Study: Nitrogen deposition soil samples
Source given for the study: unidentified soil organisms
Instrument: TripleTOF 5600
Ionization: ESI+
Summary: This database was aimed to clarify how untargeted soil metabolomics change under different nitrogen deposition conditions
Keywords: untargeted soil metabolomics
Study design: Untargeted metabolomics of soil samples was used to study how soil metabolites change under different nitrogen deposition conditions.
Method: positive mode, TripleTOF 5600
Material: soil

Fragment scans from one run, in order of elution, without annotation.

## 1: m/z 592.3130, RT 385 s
BIG PEAKS [over 50%]: 317.136
MID-SIZE PEAKS [15 to 50%]: 441.181	441.203	339.122	278.250	575.276	243.207
SMALL PEAKS [up to 15%]: 211.073	193.055	193.082

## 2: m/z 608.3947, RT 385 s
BIG PEAKS [over 50%]: 278.242
MID-SIZE PEAKS [15 to 50%]: 175.076	261.220	243.200	187.153	209.075
SMALL PEAKS [up to 15%]: 81.072	111.090	133.070	128.102

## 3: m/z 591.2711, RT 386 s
BIG PEAKS [over 50%]: 278.250	261.225
MID-SIZE PEAKS [15 to 50%]: 574.287	245.101	83.050	315.141	574.343	559.232	317.148	243.210

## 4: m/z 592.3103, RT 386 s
BIG PEAKS [over 50%]: 592.311	278.252	441.183
MID-SIZE PEAKS [15 to 50%]: 279.243	317.141	339.118	339.129	279.262	261.221	265.077

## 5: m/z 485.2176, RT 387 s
BIG PEAKS [over 50%]: 383.142	485.218
MID-SIZE PEAKS [15 to 50%]: 351.120	219.106
SMALL PEAKS [up to 15%]: 163.073	383.170	263.098	145.102

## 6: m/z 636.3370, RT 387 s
BIG PEAKS [over 50%]: 383.145	485.215
SMALL PEAKS [up to 15%]: 368.123	624.344	291.101	383.184	343.222	517.178	229.093	351.118

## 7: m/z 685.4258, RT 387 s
BIG PEAKS [over 50%]: 667.407	520.345
MID-SIZE PEAKS [15 to 50%]: 407.268	278.239	195.112	639.393
SMALL PEAKS [up to 15%]: 421.270	395.169	622.387	167.118

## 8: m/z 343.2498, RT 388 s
BIG PEAKS [over 50%]: 343.248	149.132
MID-SIZE PEAKS [15 to 50%]: 81.069	109.107	155.105	97.103	121.103	157.096	135.110	223.216

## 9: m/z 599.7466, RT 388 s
BIG PEAKS [over 50%]: 83.050	227.091	425.117	327.145
MID-SIZE PEAKS [15 to 50%]: 499.665	281.074	411.127	499.170	426.113	599.748

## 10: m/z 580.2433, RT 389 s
BIG PEAKS [over 50%]: 83.051	227.093	245.100
MID-SIZE PEAKS [15 to 50%]: 327.143	101.060	127.040	489.197	209.081
SMALL PEAKS [up to 15%]: 55.057	109.030

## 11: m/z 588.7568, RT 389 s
BIG PEAKS [over 50%]: 83.050	227.092	245.102
MID-SIZE PEAKS [15 to 50%]: 327.141	453.181	101.060	327.158	489.195
SMALL PEAKS [up to 15%]: 55.058	97.031

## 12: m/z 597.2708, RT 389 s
BIG PEAKS [over 50%]: 83.050	227.092	327.144	245.102
MID-SIZE PEAKS [15 to 50%]: 489.198	209.081	101.061
SMALL PEAKS [up to 15%]: 309.135	471.188	507.207

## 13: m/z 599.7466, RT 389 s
BIG PEAKS [over 50%]: 83.050	227.090
MID-SIZE PEAKS [15 to 50%]: 327.144	499.663	500.164	425.118	97.029	411.132	101.060
SMALL PEAKS [up to 15%]: 281.074

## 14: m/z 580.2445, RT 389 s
BIG PEAKS [over 50%]: 83.050	227.091
MID-SIZE PEAKS [15 to 50%]: 245.101	327.143	101.061
SMALL PEAKS [up to 15%]: 489.191	309.133	55.056	127.039	209.079

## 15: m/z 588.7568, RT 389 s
BIG PEAKS [over 50%]: 83.050	227.094
MID-SIZE PEAKS [15 to 50%]: 245.102	327.141	209.082
SMALL PEAKS [up to 15%]: 101.060	489.193	127.041	309.134	453.186

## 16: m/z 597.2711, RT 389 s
BIG PEAKS [over 50%]: 83.050	227.091	327.144	245.102
MID-SIZE PEAKS [15 to 50%]: 489.195	209.081	101.060
SMALL PEAKS [up to 15%]: 309.132	471.184	127.038

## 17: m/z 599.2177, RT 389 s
BIG PEAKS [over 50%]: 599.216
MID-SIZE PEAKS [15 to 50%]: 83.050	499.170	399.110	425.115	227.093
SMALL PEAKS [up to 15%]: 327.144	336.097	281.070	97.030

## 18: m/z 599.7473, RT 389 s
BIG PEAKS [over 50%]: 83.050
MID-SIZE PEAKS [15 to 50%]: 227.090	327.145	499.670	425.109	97.029	235.029	411.125
SMALL PEAKS [up to 15%]: 499.163	336.098

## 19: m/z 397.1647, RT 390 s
BIG PEAKS [over 50%]: 341.100	137.057
MID-SIZE PEAKS [15 to 50%]: 205.054
SMALL PEAKS [up to 15%]: 175.037	316.188	77.042	107.048	91.051	107.056	80.055

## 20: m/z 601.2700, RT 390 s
BIG PEAKS [over 50%]: 83.051	227.089
MID-SIZE PEAKS [15 to 50%]: 400.107	81.030	429.099	285.112	327.139	253.036	239.025	228.099

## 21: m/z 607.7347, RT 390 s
BIG PEAKS [over 50%]: 83.050	443.086	227.090
MID-SIZE PEAKS [15 to 50%]: 383.073	327.133	101.060	415.090	327.151	444.081	55.056

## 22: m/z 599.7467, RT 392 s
BIG PEAKS [over 50%]: 83.051	227.092	327.145
MID-SIZE PEAKS [15 to 50%]: 499.667	425.112	411.124	101.061
SMALL PEAKS [up to 15%]: 97.029	55.057	349.126

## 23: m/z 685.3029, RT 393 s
BIG PEAKS [over 50%]: 583.235	481.167
MID-SIZE PEAKS [15 to 50%]: 449.143	407.265	409.199	667.434	667.405	294.182	520.344	341.026

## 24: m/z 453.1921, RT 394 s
BIG PEAKS [over 50%]: 379.116
MID-SIZE PEAKS [15 to 50%]: 203.109
SMALL PEAKS [up to 15%]: 217.048	149.060	361.116	245.081	163.038	349.111	397.122	435.170

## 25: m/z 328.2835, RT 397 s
BIG PEAKS [over 50%]: 293.206
MID-SIZE PEAKS [15 to 50%]: 310.309	113.091
SMALL PEAKS [up to 15%]: 98.984	125.097	67.058	95.084	89.064	93.071	109.098

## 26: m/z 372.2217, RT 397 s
BIG PEAKS [over 50%]: 267.999	356.060
MID-SIZE PEAKS [15 to 50%]: 291.155	267.002	60.083	372.217	73.049
SMALL PEAKS [up to 15%]: 133.084	356.076	73.045

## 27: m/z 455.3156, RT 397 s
BIG PEAKS [over 50%]: 437.185	219.087
MID-SIZE PEAKS [15 to 50%]: 221.115	163.041	205.121	175.043	173.093	155.086	203.098	191.073

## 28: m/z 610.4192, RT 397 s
BIG PEAKS [over 50%]: 610.425	280.260	515.368	355.074
MID-SIZE PEAKS [15 to 50%]: 455.353	592.405	356.068	556.378	267.002	109.103

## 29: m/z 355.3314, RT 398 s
BIG PEAKS [over 50%]: 291.166
MID-SIZE PEAKS [15 to 50%]: 309.181	279.236
SMALL PEAKS [up to 15%]: 267.007	149.136	60.081	163.146	97.969	275.204

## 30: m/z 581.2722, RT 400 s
BIG PEAKS [over 50%]: 280.273
MID-SIZE PEAKS [15 to 50%]: 377.128	88.076	83.054
